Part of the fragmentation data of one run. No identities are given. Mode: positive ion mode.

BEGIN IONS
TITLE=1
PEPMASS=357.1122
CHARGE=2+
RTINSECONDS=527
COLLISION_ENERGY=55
70.0659 2
154.0180 4
172.0284 2
178.0779 66
179.0859 100
180.0891 14
223.0432 7
241.0538 27
242.0571 2
253.0533 5
255.0331 14
259.0642 8
271.0279 3
271.0644 6
273.0435 28
274.0468 4
291.0544 4
292.1010 12
293.1048 3
304.8755 7
310.1118 3
324.0908 6
394.0965 3
END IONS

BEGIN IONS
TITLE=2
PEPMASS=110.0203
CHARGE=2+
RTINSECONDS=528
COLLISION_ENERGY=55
55.0552 35
61.1052 22
63.6755 21
64.1762 20
65.9554 22
65.9604 21
66.1988 26
67.0551 79
68.8200 20
68.9529 94
77.7345 20
77.7875 25
78.9950 21
81.0707 25
83.0500 36
85.0115 21
86.9935 22
95.9081 21
96.2300 20
96.5316 23
105.0039 41
113.9643 27
122.7468 22
125.7286 19
162.8940 23
167.5547 22
203.1611 39
203.1724 100
END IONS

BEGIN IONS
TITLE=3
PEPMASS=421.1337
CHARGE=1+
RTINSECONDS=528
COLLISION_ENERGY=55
148.0549 2
158.0394 22
176.0501 6
178.0779 41
179.0857 100
180.0890 9
181.0553 2
END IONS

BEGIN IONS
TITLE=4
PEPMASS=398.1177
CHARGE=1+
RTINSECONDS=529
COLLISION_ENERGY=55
70.0659 4
81.0705 3
84.0815 4
98.0971 4
102.0917 3
119.0858 6
123.1170 2
146.1177 4
158.0396 17
176.0501 3
178.0779 44
179.0858 100
180.0891 7
304.8724 7
311.2946 3
END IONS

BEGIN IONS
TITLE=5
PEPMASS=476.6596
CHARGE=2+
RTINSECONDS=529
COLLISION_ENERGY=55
70.0659 4
84.0815 4
128.0560 5
129.0570 2
130.0535 3
134.0967 11
178.0779 32
179.0858 100
180.0892 13
192.1020 3
241.0537 6
271.0646 2
273.0436 7
292.1011 4
307.1375 2
309.1156 3
310.1112 2
END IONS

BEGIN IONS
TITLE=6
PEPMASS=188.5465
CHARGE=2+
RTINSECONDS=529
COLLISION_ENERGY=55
56.9656 20
69.0706 4
70.0659 10
86.0972 8
105.0341 3
112.0764 3
118.0654 3
124.0074 5
128.9511 5
129.1025 5
130.0177 4
136.0073 6
142.0177 5
146.0603 4
154.0177 33
168.0573 6
172.0284 35
177.0334 4
177.0704 3
178.0780 82
179.0861 100
180.0891 14
195.0442 4
196.0524 10
202.0602 5
202.0720 10
208.0494 3
304.8789 8
END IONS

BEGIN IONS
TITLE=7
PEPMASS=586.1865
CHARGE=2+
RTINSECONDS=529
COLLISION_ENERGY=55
114.0554 3
116.0710 3
120.0812 6
178.0780 42
179.0859 100
180.0892 18
214.0179 2
217.1189 3
220.0283 5
232.0285 18
238.0395 3
241.0537 6
250.0389 10
255.0453 2
271.0648 2
273.0429 7
276.0178 5
292.1014 3
324.0920 3
394.0973 3
END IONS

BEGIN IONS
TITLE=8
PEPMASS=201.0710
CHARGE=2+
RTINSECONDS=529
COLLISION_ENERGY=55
68.0503 3
70.0659 5
128.0560 15
138.0403 4
145.0229 4
146.0663 9
154.0284 6
156.0508 27
157.0525 3
172.0455 11
178.0780 57
179.0859 100
180.0892 15
190.0564 8
195.0619 2
205.9770 2
END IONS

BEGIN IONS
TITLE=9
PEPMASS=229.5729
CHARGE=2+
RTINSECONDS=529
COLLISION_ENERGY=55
56.9656 9
70.0659 5
136.0072 4
154.0177 27
172.0282 33
177.0338 3
178.0779 32
179.0857 100
180.0891 14
188.0232 4
190.0388 15
195.0443 4
206.0338 2
208.0494 6
213.0548 3
241.0537 2
273.0437 2
END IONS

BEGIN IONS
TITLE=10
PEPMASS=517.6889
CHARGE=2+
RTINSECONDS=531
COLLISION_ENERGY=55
114.0554 11
116.0710 8
128.0560 19
143.0430 3
146.0665 8
151.0719 3
156.0509 5
165.0704 2
178.0780 36
179.0858 100
180.0891 11
235.0938 2
306.1343 8
308.1137 8
324.1451 2
326.1245 3
341.1327 2
END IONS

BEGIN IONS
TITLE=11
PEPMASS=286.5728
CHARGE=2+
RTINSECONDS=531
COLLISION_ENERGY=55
56.9656 15
57.0707 3
70.0660 5
141.0702 3
152.0623 24
153.0702 49
154.0178 10
154.0735 5
172.0284 12
178.0780 37
179.0861 54
180.0894 7
190.0388 6
197.0600 100
198.0637 11
223.0438 4
241.0539 43
255.0332 12
256.0363 4
259.0646 14
268.2914 5
271.0282 7
273.0437 44
274.0473 6
289.0385 4
291.0547 12
292.1013 6
296.0595 4
END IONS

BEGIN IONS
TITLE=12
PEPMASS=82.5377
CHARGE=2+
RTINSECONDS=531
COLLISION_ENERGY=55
55.0551 26
56.6167 6
56.6296 5
56.9656 100
58.7336 5
63.3342 9
65.8564 5
65.8611 6
67.5107 27
68.4993 5
68.5062 5
68.5187 5
69.5070 7
71.0298 36
71.5302 8
74.3330 5
74.3435 5
76.5159 11
77.4588 5
79.0186 9
80.0350 13
82.5377 10
84.5689 5
100.0248 10
113.0108 5
125.1276 5
128.7380 5
158.2760 5
END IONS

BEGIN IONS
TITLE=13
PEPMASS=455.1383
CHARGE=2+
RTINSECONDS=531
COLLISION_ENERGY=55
70.0660 2
81.0706 3
84.0814 6
86.0971 3
95.0861 3
119.0859 2
133.1015 2
145.1014 2
178.0779 44
179.0859 100
180.0892 14
241.0538 11
253.0542 3
255.0330 4
259.0643 4
271.0644 5
273.0436 13
291.0544 3
292.1011 7
304.8779 6
322.1118 3
324.0914 4
376.0862 2
394.0966 3
END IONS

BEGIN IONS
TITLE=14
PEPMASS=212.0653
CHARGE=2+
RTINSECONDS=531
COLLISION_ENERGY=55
56.9657 7
60.9585 18
68.0502 7
70.0659 62
81.0704 7
84.9604 7
86.0970 23
98.0606 22
104.9082 10
114.0556 7
122.0841 35
138.1278 7
139.0754 7
155.1069 10
158.0108 20
160.0549 15
165.0700 21
169.0762 18
176.0213 23
178.0779 82
179.0862 100
180.0890 27
193.0661 6
193.0762 13
194.0314 8
202.9725 9
206.1291 12
304.8719 11
END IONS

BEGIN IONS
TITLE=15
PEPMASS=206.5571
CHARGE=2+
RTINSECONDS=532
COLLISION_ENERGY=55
52.4179 19
58.2297 19
61.2309 20
66.2307 18
68.8503 18
69.6838 20
71.6815 24
74.6979 23
81.3198 20
85.1212 20
88.0223 29
100.3255 20
115.7252 18
115.9644 46
125.7140 21
134.0987 19
168.3317 23
172.0289 20
178.0781 55
179.0852 100
180.3421 18
185.4113 20
191.1880 19
202.8607 40
202.8722 100
251.5970 20
304.8741 94
345.7889 19
END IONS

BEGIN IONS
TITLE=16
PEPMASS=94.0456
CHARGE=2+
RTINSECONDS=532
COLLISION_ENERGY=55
53.0396 15
58.6980 15
58.7641 12
61.0360 13
65.8388 15
65.8529 16
65.8735 16
65.8988 12
65.9167 12
67.0551 33
68.4599 14
71.0299 34
71.3107 14
74.3119 15
77.5370 14
82.5378 15
91.0018 39
91.0547 20
100.6603 12
102.5097 29
112.2328 12
121.9582 46
124.6234 13
130.9585 45
132.9557 14
148.9692 100
150.9660 31
161.5257 12
END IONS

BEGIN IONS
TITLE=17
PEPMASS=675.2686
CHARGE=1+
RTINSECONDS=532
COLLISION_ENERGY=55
58.9405 2
70.0659 15
84.0815 3
114.0555 3
134.0395 3
146.0397 2
158.0397 3
164.0643 2
178.0779 60
179.0860 100
180.0893 16
241.0543 6
251.0254 3
272.0914 3
273.0434 7
292.2976 2
337.1940 3
407.6604 2
446.3425 2
463.6856 3
543.3257 2
573.6661 2
577.4391 2
590.5300 2
620.4897 2
END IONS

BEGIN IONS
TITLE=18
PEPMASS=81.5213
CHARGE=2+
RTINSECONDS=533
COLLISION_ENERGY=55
51.8695 2
53.0394 5
54.0347 15
56.9656 100
58.5054 9
61.0885 2
65.9707 2
65.9778 2
67.5106 19
68.6430 2
70.0133 3
71.0299 17
71.2343 2
71.3626 2
71.4653 2
73.0523 2
73.2044 2
74.4435 2
76.5158 13
77.5864 2
77.6911 2
78.9868 2
79.0186 6
79.0550 25
84.6082 2
88.0236 5
127.5032 2
145.5504 3
END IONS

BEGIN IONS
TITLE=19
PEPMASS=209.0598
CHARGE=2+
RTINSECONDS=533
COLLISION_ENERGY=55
56.9656 14
70.0658 5
84.9603 2
124.0073 3
136.0073 9
153.0701 6
154.0177 33
155.0212 2
172.0283 29
173.0321 2
177.0333 3
178.0779 47
179.0859 100
180.0891 13
181.0650 17
188.0233 5
190.0389 14
195.0446 2
206.0341 2
273.0442 2
END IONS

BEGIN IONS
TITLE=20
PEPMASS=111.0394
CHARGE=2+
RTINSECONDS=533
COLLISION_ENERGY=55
55.0550 16
56.6813 14
61.1146 14
66.0007 15
68.5843 16
69.0706 35
70.0659 13
70.9426 36
71.4840 13
71.4932 20
71.4996 12
74.4986 16
76.8983 12
77.7128 19
84.0814 15
88.0049 26
88.9529 17
96.5313 24
97.2462 14
97.3204 16
98.5126 17
102.0381 16
105.5365 53
115.9648 16
125.3532 15
148.9181 15
202.7954 14
202.8045 100
END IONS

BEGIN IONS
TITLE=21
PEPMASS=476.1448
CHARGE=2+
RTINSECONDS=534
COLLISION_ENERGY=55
70.0659 4
128.0558 4
146.0663 2
172.0284 2
178.0779 44
179.0858 100
180.0890 14
223.0435 2
241.0537 13
253.0539 5
255.0332 6
259.0645 5
271.0644 5
273.0435 18
274.0466 3
291.0540 4
292.1010 8
322.1116 3
324.0913 5
376.0851 2
394.0969 3
END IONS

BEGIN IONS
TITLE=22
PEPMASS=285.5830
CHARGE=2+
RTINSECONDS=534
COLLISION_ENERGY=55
56.9656 20
124.0075 5
126.0230 2
136.0075 3
142.0178 3
144.0336 3
153.0702 4
154.0177 19
156.0334 3
172.0282 25
174.0442 3
178.0779 77
179.0858 100
180.0891 11
188.0231 7
190.0388 15
195.0446 3
197.0601 9
202.7580 6
206.0342 3
208.0496 7
213.0545 3
234.0290 2
241.0541 3
257.0398 3
269.0494 2
273.0439 5
304.8774 3
END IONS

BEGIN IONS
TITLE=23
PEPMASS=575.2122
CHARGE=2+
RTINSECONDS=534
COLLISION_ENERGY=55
84.0814 2
114.0553 6
116.0709 3
148.0551 2
158.0394 14
176.0501 3
178.0779 38
179.0858 100
180.0890 9
202.0388 3
241.0542 6
253.0863 5
257.0390 8
271.0965 4
273.0433 6
275.0493 3
289.1075 5
292.1011 2
320.9865 3
475.1539 4
END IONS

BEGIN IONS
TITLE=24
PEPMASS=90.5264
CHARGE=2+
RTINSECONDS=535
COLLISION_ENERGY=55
51.7136 9
53.4802 10
56.8626 10
56.9655 19
63.6571 10
65.2848 12
66.2512 12
68.9064 9
68.9278 12
68.9703 15
70.2036 10
71.4834 11
71.7845 11
72.9379 28
74.6145 12
74.7313 12
77.9857 11
87.0046 32
113.9641 100
115.9646 17
131.9745 30
152.5464 10
155.4789 11
157.8556 9
END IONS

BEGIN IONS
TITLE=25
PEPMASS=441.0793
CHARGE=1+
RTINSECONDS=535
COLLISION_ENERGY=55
60.0564 2
70.0659 4
84.0814 4
132.9866 7
149.9893 3
165.0701 100
166.0735 6
178.0779 22
179.0863 37
180.0893 15
181.0925 3
189.0818 3
191.0771 3
199.0662 2
298.0572 14
END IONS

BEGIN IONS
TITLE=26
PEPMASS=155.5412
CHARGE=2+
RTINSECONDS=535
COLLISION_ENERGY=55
70.0659 8
72.9379 100
90.9482 54
108.9587 8
113.9640 98
127.0868 5
131.9745 34
END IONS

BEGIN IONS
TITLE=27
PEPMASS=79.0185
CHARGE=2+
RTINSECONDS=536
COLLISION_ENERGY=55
53.0031 33
53.0395 19
56.0870 23
56.6146 18
56.9642 20
56.9656 100
58.8308 22
58.8888 19
58.8944 20
60.4654 21
61.0044 21
61.1637 25
65.8654 20
66.9915 20
67.2480 22
71.3709 18
74.5211 24
76.5159 26
84.7835 23
85.5712 21
87.2967 26
95.0498 61
97.0082 29
97.2502 21
107.3830 27
113.9642 39
135.0995 20
145.4137 19
END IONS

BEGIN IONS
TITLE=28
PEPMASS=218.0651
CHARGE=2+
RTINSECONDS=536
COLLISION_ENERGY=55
59.3155 4
65.8539 5
65.8726 5
68.0502 10
70.0659 13
71.4077 4
72.9379 13
74.3467 4
77.5146 5
114.0552 6
141.9952 44
142.9984 5
143.9958 5
160.0058 15
165.0695 9
169.9898 6
177.0701 5
178.0782 39
179.0860 100
180.0891 32
203.2366 27
205.0763 6
241.0159 9
247.5381 5
266.8401 4
283.4897 5
304.8728 18
421.6541 5
END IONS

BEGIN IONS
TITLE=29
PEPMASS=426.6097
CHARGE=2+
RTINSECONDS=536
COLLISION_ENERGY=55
125.0155 2
154.0177 9
167.0858 7
172.0282 11
178.0779 39
179.0858 100
180.0891 11
186.0344 2
188.0230 3
190.0389 11
195.0808 3
203.5602 3
208.0497 5
213.0549 2
241.0537 5
255.0333 2
273.0436 7
292.1017 2
END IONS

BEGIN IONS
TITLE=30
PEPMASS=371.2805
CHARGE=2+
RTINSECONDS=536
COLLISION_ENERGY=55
57.0707 7
58.0660 5
61.1521 3
63.0005 4
67.0550 5
71.0862 4
79.0549 5
80.0268 8
81.0706 37
84.0815 15
85.1020 4
88.0761 3
95.0860 8
102.0918 29
120.0578 100
121.0611 5
122.0547 9
123.1172 29
145.0498 3
178.0780 27
179.0860 55
180.0890 16
202.1076 5
268.2642 15
273.0435 3
283.2635 50
284.2668 6
340.3209 12
END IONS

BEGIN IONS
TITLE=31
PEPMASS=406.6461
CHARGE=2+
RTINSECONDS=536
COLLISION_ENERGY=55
56.9656 4
70.0659 9
114.0554 4
128.0560 3
144.0337 2
153.0703 5
154.0180 3
154.9077 4
165.0700 3
172.0285 3
178.0779 42
179.0858 100
180.0892 15
190.0392 2
197.0600 12
198.0634 3
202.0389 2
203.7030 3
241.0537 8
253.0539 2
255.0330 4
259.0646 3
271.0971 3
273.0436 9
292.1017 3
315.0868 2
320.9861 14
END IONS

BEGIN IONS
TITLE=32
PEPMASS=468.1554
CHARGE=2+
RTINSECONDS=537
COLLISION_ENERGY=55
70.0659 11
116.0709 2
128.0560 9
146.0664 6
156.0508 2
167.0859 3
178.0779 44
179.0858 100
180.0891 12
203.1092 2
304.8741 2
306.1339 6
308.1133 4
END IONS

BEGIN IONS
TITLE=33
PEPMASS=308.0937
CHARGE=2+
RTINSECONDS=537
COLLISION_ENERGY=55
56.9656 9
150.0075 3
152.0622 4
153.0701 11
154.0178 7
165.0700 4
172.0281 11
178.0779 72
179.0859 100
180.0891 13
188.0231 3
190.0388 14
197.0599 20
198.0635 5
203.3272 6
208.0493 5
213.0555 4
241.0537 18
253.0533 3
255.0328 7
259.0644 5
271.0640 3
273.0436 21
274.0471 3
291.0548 6
292.1009 5
304.8814 3
324.0907 3
END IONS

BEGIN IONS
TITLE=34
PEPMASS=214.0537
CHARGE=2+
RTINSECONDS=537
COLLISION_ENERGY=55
56.9656 34
70.0659 70
122.0842 24
130.0360 24
135.0281 34
139.0411 23
144.0334 100
144.5350 15
146.5361 12
153.0386 43
153.5404 6
155.5414 27
164.5469 9
165.0701 50
166.0782 68
167.0862 47
177.0702 11
178.0783 14
194.0728 31
195.0811 29
205.0765 13
206.1545 10
214.0505 12
269.0488 25
283.0280 11
287.0592 18
301.0394 9
304.8694 6
END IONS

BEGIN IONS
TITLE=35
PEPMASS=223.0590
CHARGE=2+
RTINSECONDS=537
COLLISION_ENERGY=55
56.9656 53
58.0660 7
70.0659 8
79.0549 5
91.0550 11
93.0704 12
114.0554 8
119.0495 9
120.0812 17
135.0443 8
151.9861 7
153.9851 5
155.0015 5
155.9750 7
158.0482 5
160.0284 7
163.0392 6
165.0701 48
166.0779 15
173.0123 11
174.0614 5
178.0388 6
178.0779 56
179.0859 100
180.0890 16
194.0730 9
225.0431 24
227.0222 11
END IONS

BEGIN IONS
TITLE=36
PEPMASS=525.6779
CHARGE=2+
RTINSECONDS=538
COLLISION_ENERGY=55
114.0553 12
116.0709 7
144.0334 2
154.0177 3
172.0283 4
178.0779 36
179.0857 100
180.0890 12
223.0432 5
241.0536 33
242.0572 3
253.0535 9
255.0329 15
259.0645 9
271.0278 4
271.0643 7
273.0435 35
274.0471 4
291.0542 7
292.1009 17
304.1022 2
304.8794 3
306.0809 6
310.1116 4
322.1116 4
324.0909 9
376.0843 3
394.0969 4
END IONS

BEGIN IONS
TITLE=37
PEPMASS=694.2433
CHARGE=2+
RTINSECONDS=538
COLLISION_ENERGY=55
114.0553 11
116.0710 7
144.0332 3
154.0176 3
172.0284 4
178.0779 34
179.0858 100
180.0892 10
223.0435 5
241.0538 31
242.0571 3
253.0537 9
255.0330 15
259.0644 9
264.0696 3
271.0276 4
271.0644 9
273.0435 36
274.0467 3
291.0542 7
292.1011 18
304.1009 3
306.0805 4
310.1118 6
322.1116 6
324.0909 11
376.0859 5
394.0963 9
END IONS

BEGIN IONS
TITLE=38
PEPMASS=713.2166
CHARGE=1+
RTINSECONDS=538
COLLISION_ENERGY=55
56.9656 6
144.0334 5
154.0177 6
167.0493 3
172.0282 7
178.0779 8
179.0859 13
202.2315 3
223.0433 15
237.0224 3
241.0537 84
242.0571 6
253.0537 10
255.0330 35
259.0644 25
264.0698 8
271.0281 9
271.0643 8
273.0435 100
274.0470 6
278.0489 5
282.0804 2
291.0542 19
292.1010 22
296.0597 10
306.0802 6
310.1116 7
324.0909 13
END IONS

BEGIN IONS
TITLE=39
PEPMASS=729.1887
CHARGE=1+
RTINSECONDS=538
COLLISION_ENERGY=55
68.0503 4
70.0659 3
139.9795 15
141.9951 3
157.9900 4
165.0701 100
166.0790 10
178.0779 13
179.0861 18
180.0892 3
181.0061 3
181.0648 6
183.0218 5
223.0207 7
239.0155 37
252.9948 18
255.0108 6
268.9898 24
269.0253 4
271.0053 29
280.0417 3
284.9850 3
287.0001 9
288.0472 19
294.0213 7
308.0733 27
320.0372 6
322.0529 22
END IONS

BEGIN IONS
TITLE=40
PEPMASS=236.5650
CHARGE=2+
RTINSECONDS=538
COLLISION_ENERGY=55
56.9656 31
83.9764 28
99.9711 7
101.9866 13
117.9814 9
135.9919 6
144.0334 6
145.0229 6
146.0601 6
153.0699 5
154.0282 10
160.0551 13
165.0702 18
167.0862 10
172.0282 7
178.0779 96
179.0860 100
180.0892 14
190.0390 7
191.0855 16
194.0728 6
195.0801 6
197.0595 7
204.3681 6
254.0523 11
255.0598 6
271.0287 9
304.8737 5
END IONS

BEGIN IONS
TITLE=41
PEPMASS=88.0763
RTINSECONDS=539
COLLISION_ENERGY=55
61.0802 1
65.9655 1
81.0728 1
88.0763 100
END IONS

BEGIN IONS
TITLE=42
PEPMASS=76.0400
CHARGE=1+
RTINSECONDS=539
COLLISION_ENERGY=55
58.0296 100
76.0401 49
END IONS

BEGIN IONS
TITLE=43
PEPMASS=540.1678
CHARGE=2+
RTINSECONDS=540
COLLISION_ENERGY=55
144.0334 2
172.0282 2
178.0780 55
179.0860 100
180.0892 16
202.0323 8
241.0538 19
253.0538 3
255.0331 6
259.0646 5
271.0277 3
271.0642 5
273.0436 18
291.0550 4
292.1008 8
296.0600 2
304.8703 5
306.0804 2
310.1115 3
324.0907 6
394.0967 3
END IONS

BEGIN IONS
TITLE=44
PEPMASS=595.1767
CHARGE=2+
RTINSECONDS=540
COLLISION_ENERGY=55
84.0814 2
165.0698 3
178.0780 45
179.0859 100
180.0891 14
241.0538 9
253.0539 4
255.0338 3
259.0645 3
271.0644 3
273.0442 11
292.1010 5
324.0910 4
376.0867 3
394.0960 4
END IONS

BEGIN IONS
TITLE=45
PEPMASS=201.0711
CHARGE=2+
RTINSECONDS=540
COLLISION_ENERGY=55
68.0503 3
70.0659 4
128.0560 15
130.0653 2
131.9745 3
138.0402 4
145.0230 6
146.0663 7
154.0283 4
154.0352 2
156.0508 26
157.0522 2
172.0457 13
174.0616 2
178.0779 57
179.0859 100
180.0892 14
190.0565 6
203.5502 5
304.8729 3
END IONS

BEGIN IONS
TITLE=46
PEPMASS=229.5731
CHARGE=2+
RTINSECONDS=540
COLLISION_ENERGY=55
56.9656 9
70.0659 6
136.0072 4
154.0177 26
172.0283 33
177.0338 3
178.0779 32
179.0858 100
180.0891 15
188.0233 4
190.0388 18
195.0444 4
206.0338 2
208.0495 6
213.0548 3
241.0538 2
273.0437 2
END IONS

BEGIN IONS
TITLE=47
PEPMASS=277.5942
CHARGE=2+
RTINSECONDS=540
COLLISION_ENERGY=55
67.0551 5
68.0503 5
81.0707 5
91.0548 6
93.0706 8
95.0861 6
98.0606 8
104.0199 4
105.0702 4
107.0861 5
128.0560 4
156.0508 12
158.0664 17
165.0702 9
167.0606 9
167.0856 4
172.0456 4
176.0771 4
178.0779 81
179.0859 100
180.0889 11
185.0712 53
213.0664 4
254.0519 20
255.0600 44
271.0287 6
272.0618 4
273.0704 9
END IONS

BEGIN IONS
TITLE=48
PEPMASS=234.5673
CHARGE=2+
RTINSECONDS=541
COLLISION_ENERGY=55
56.9656 23
130.0361 16
135.0281 29
139.0412 12
144.0334 100
144.5352 10
146.5361 14
152.0623 4
152.5347 5
153.0387 36
155.5413 24
164.5466 5
165.0701 27
166.0782 36
167.0860 46
168.0891 5
177.0701 7
178.0784 5
179.0859 10
194.0730 23
195.0809 25
196.0840 5
205.0762 8
223.0597 5
269.0486 20
283.0280 12
287.0592 15
301.0388 8
END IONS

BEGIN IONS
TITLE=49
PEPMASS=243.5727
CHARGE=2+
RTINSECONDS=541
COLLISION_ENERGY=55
55.9352 3
56.9656 24
65.8958 3
65.9381 3
71.3968 3
72.9606 6
77.5588 3
84.9604 3
113.9869 7
116.0024 4
130.0655 3
131.9969 19
133.0650 4
134.0128 6
150.0077 38
165.0702 30
166.0787 20
168.0184 3
173.0235 6
178.0779 96
179.0862 100
180.0886 14
194.0730 16
204.4655 7
204.4762 4
268.9895 3
273.0452 3
304.8684 8
END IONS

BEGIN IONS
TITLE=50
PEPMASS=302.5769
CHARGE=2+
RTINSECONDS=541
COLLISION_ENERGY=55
56.9656 16
57.0707 10
70.0658 6
81.0704 4
84.0812 3
88.0762 3
91.0548 3
97.0928 3
112.0076 3
120.0811 4
128.0021 6
130.0177 7
146.0125 4
165.0699 20
176.0232 5
178.0779 69
179.0859 100
180.0891 11
194.0723 3
202.5528 16
219.1132 6
224.0269 3
260.1512 3
275.1752 8
284.3134 6
304.8723 11
320.9857 3
332.4612 3
END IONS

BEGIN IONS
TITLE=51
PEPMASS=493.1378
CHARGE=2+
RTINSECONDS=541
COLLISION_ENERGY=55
70.0659 3
118.0865 4
154.0179 2
172.0285 3
178.0779 49
179.0859 100
180.0892 14
241.0537 15
242.0572 6
253.0537 4
255.0329 5
256.0373 2
259.0643 5
271.0639 5
273.0437 20
274.0470 7
291.0545 4
292.1009 8
293.1051 3
296.0599 3
304.8680 4
310.1121 2
324.0906 3
394.0978 3
END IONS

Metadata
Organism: Bacteroides thetaiotaomicron
Instrument: Thermo Q-Exactive HF
Material: microbial cells
Time: 24 h
Strain: ATCC 29148
Treatment: 13C-labelled inulin tracer
Method: Fmoc-derivatization-LC-HRMS
Sample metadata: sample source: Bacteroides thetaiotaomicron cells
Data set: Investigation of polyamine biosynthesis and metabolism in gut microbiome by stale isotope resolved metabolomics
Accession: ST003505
